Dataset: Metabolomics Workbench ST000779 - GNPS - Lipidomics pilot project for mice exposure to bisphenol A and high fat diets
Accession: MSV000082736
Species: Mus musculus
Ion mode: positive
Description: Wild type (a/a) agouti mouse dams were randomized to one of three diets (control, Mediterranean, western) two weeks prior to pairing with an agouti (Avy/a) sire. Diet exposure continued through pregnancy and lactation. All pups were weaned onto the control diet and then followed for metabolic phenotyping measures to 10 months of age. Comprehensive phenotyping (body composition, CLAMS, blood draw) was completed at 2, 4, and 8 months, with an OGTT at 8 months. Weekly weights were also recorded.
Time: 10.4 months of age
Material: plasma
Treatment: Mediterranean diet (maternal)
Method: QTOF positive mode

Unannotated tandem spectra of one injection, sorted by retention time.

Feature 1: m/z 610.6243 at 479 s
mass/charge = 601.536,371.055,195.036,329.009,411.044,339.293,310.999,313.275,565.080,340.284,353.038,345.305,599.636,268.948,217.019,268.957,289.279,605.758,599.674,369.899
Relative intensity = 100,56,13,12,5,5,4,3,3,2,2,2,1,1,1,1,1,1,1,1

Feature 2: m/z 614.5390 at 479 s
mass/charge = 579.527,340.294,314.278,601.539,341.296,315.281,313.275,339.291,371.056,597.536,578.523,577.520,577.704,329.008
Relative intensity = 100,27,27,23,19,15,14,12,10,7,6,3,1,1

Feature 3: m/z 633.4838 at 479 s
mass/charge = 579.526,633.487,614.565,340.292,314.279,341.298,315.280,313.274,339.289,601.533,578.523,597.533,614.180,371.056,577.522,577.699,616.185,614.468,339.224,240.239,321.214
Relative intensity = 100,56,25,21,20,17,13,10,10,8,6,6,3,3,2,2,2,1,1,1,1

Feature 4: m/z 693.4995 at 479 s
mass/charge = 633.482,579.525,339.287,321.210,614.562,341.304,662.572,339.219,645.540,340.292,662.604,314.278,377.237,633.180,597.536,662.533,313.200,601.538,363.292,627.522,315.279,295.195,578.521,662.417,577.516,269.232,691.379,601.556
Relative intensity = 100,56,21,17,16,13,12,10,8,7,6,6,6,6,6,4,4,4,4,4,4,4,3,3,3,3,3,3

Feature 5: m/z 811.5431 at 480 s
mass/charge = 801.687,184.073,617.512,617.182,217.017,793.679,616.177,783.679
Relative intensity = 100,31,19,15,10,2,2,1

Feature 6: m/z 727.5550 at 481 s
mass/charge = 669.498,727.549,645.537,667.492,163.112,59.063,427.397,665.511,667.400,327.224,403.202,533.284
Relative intensity = 100,55,7,4,4,4,4,3,2,2,1,1

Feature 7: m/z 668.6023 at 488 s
mass/charge = 668.595,650.646,632.634,282.280,300.290,264.270,368.389,318.301,265.253,666.543,312.299,614.625,666.491
Relative intensity = 100,100,12,10,10,6,5,4,2,2,2,2,1

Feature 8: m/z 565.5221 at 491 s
mass/charge = 565.520,371.055,195.036,329.008,475.416,419.353,310.997,548.508,268.950,353.044,563.739,225.220,267.269
Relative intensity = 100,42,10,6,3,3,2,2,1,1,1,1,1

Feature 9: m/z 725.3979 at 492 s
mass/charge = 725.397,664.586,339.290,640.624,629.551,605.524,647.553,664.459,622.616,665.003,365.304,351.363,449.001,622.593,608.398,647.582,552.332,643.530,340.004,621.043,531.275,440.203,367.321,605.315,640.501,666.488,496.285,337.274
Relative intensity = 100,34,33,26,17,12,10,9,9,8,8,4,3,2,2,2,2,2,2,2,2,2,2,2,1,1,1,1

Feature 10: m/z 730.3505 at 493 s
mass/charge = 725.398,730.353,339.289,665.009,664.581,640.624,629.548,725.547,664.608,622.616,647.560,351.362,448.998,605.519,725.613,725.697,531.282,725.023,621.044,664.638,365.302,725.567,664.469,603.044,340.006,664.420,661.007,664.977
Relative intensity = 100,50,13,12,12,11,8,8,7,7,5,5,5,4,4,4,3,3,2,2,2,2,2,2,2,2,2,1

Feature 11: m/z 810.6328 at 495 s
mass/charge = 616.180,669.621,184.074,760.620,619.606,557.165,751.528,808.053,617.182,627.531
Relative intensity = 100,81,23,15,14,4,3,2,2,2

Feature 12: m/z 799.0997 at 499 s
mass/charge = 411.048,217.018,605.076,799.103,579.535,587.058,341.307,313.275,781.085,393.037
Relative intensity = 100,54,36,17,16,9,8,7,4,3

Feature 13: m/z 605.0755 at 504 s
mass/charge = 603.553,579.535,217.017,411.047,264.270,585.544
Relative intensity = 100,26,14,10,3,1

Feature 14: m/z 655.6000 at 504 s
mass/charge = 635.501,637.633,603.555,59.064,579.533,411.047,604.558,282.281,264.270,605.556,619.621,604.589,217.017,318.303,300.286
Relative intensity = 100,21,19,7,4,3,2,2,2,2,2,2,1,1,1

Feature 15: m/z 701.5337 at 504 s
mass/charge = 619.527,696.517,701.529,636.494,696.652,635.503,655.643,679.537,341.236,637.629,641.511,342.242,313.204,581.541,323.225,314.210,324.232,655.589,603.558,679.486,683.611,295.195,679.577,579.529,329.245,296.205,580.486,619.608
Relative intensity = 100,81,44,34,15,12,12,9,8,8,7,6,5,4,4,3,3,2,2,2,2,2,2,1,1,1,1,1

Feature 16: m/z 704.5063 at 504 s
mass/charge = 619.526,704.504,696.517,701.527,636.495,655.645,696.651,635.497,641.512,679.536,581.547,341.236,342.242,622.534,701.638,314.209,637.622,683.619
Relative intensity = 100,27,19,17,7,5,4,4,3,3,2,2,1,1,1,1,1,1

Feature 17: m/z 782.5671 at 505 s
mass/charge = 782.566,681.603,619.526,716.638,341.305,184.073,415.343,607.567,704.509,701.526,696.516,699.616,267.266,723.487,397.332,704.632,414.025,636.504,704.559,622.548,704.584,599.506,655.644,716.589,641.585,696.630,635.498,603.565
Relative intensity = 100,63,36,31,25,23,23,17,8,5,4,4,3,2,1,1,1,1,1,1,1,1,1,1,1,1,1,1

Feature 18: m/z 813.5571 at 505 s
mass/charge = 619.527,813.557,217.018,782.570,681.601,184.073,716.640,672.635,415.342,341.302,607.570,704.503,795.686,699.614,701.537,599.505,696.515
Relative intensity = 100,96,77,57,17,13,8,4,4,3,3,2,1,1,1,1,1

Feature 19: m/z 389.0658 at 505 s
mass/charge = 195.036,371.055,116.968,389.066,134.979,329.008,152.989
Relative intensity = 100,27,16,7,4,3,3

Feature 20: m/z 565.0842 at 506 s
mass/charge = 371.055,195.036,329.008,565.083,310.997,353.044,268.949
Relative intensity = 100,52,12,7,4,3,2

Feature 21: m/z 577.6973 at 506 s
mass/charge = 371.054,195.036,329.008,310.998,565.080,353.043,268.950,369.876,295.000,237.084,252.955
Relative intensity = 100,37,17,9,8,5,5,2,1,1,1

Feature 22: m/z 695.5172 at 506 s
mass/charge = 695.514,676.620,635.493,580.539,616.177,654.637,622.536,323.226,341.237,636.628,604.602,295.197,313.206,379.254,557.166,264.269,693.325,282.281,618.617,351.221,575.471,397.273,674.491,619.534,369.239,359.244,586.609,579.472
Relative intensity = 100,41,34,32,28,21,14,9,7,6,6,6,4,2,2,2,1,1,1,1,1,1,1,1,1,1,1,1

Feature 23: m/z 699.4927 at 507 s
mass/charge = 695.515,699.493,635.491,580.538,676.621,341.236,616.178,313.206,654.635,323.226,601.514,622.543,636.631,681.607,579.538,295.197,604.601,379.252,341.306,639.157,369.233,351.224,331.219,579.461,397.267,370.351,657.164,359.242
Relative intensity = 100,50,42,31,22,17,13,12,11,9,8,7,5,5,5,5,3,3,3,3,2,2,2,2,2,2,2,2

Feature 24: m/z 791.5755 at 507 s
mass/charge = 758.568,184.073,195.036,695.510,699.495,635.499,698.485,791.581,580.540,601.515,654.638,676.627,579.539,622.540,676.602,341.238,616.174,619.526,657.158,699.608,681.600,758.662,607.557,758.227,579.521,313.210,299.068,622.625
Relative intensity = 100,26,24,24,18,10,9,9,6,5,5,4,3,3,2,2,2,2,2,2,2,2,2,1,1,1,1,1

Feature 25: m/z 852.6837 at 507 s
mass/charge = 852.687,758.568,695.509,184.073,195.035,699.495,791.584,711.624,698.484,635.491,791.628,616.176,791.426,793.631,758.668,579.537,654.644,601.519,791.515,850.005,669.631,791.666,580.566,758.443,580.536,695.385,658.971,668.629
Relative intensity = 100,65,19,18,15,12,10,7,7,6,5,4,4,4,4,4,3,3,3,3,2,2,2,2,2,2,2,2

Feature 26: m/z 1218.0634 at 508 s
mass/charge = 619.527,1216.067,1218.072,620.531,621.534,852.690,1215.769,758.572
Relative intensity = 100,26,26,26,15,5,2,2

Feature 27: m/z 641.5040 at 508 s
mass/charge = 606.554,605.552,341.306,339.290,342.309,340.293,624.566,604.637,641.512
Relative intensity = 100,59,15,13,7,7,3,1,1

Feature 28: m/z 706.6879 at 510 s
mass/charge = 670.610,680.582,706.679,407.314,680.662,575.505,631.570,621.038,383.314,648.553,680.526,630.629,663.454,59.064,621.529,644.595,445.023,606.562,495.274,603.034,647.552,670.536,662.642,680.482,603.528,427.016,379.283,689.559
Relative intensity = 100,27,24,11,10,7,6,6,6,6,5,4,4,4,3,3,3,3,3,2,2,2,2,2,2,2,1,1

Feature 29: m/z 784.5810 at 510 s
mass/charge = 784.582,670.612,184.073,706.683,706.559,706.506,706.609,680.577,725.513,646.538,621.530,407.325,575.500,680.628,648.541,620.525,631.560,680.534,601.517,579.538,621.048,724.516,689.565,680.485,409.327,680.662,721.462,680.407
Relative intensity = 100,25,18,13,10,7,7,6,3,3,2,2,2,2,2,2,2,2,1,1,1,1,1,1,1,1,1,1

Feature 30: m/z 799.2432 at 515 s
mass/charge = 411.048,645.545,217.018,605.075,587.055,799.253,781.084,393.036,429.046
Relative intensity = 100,54,52,40,18,13,9,3,1
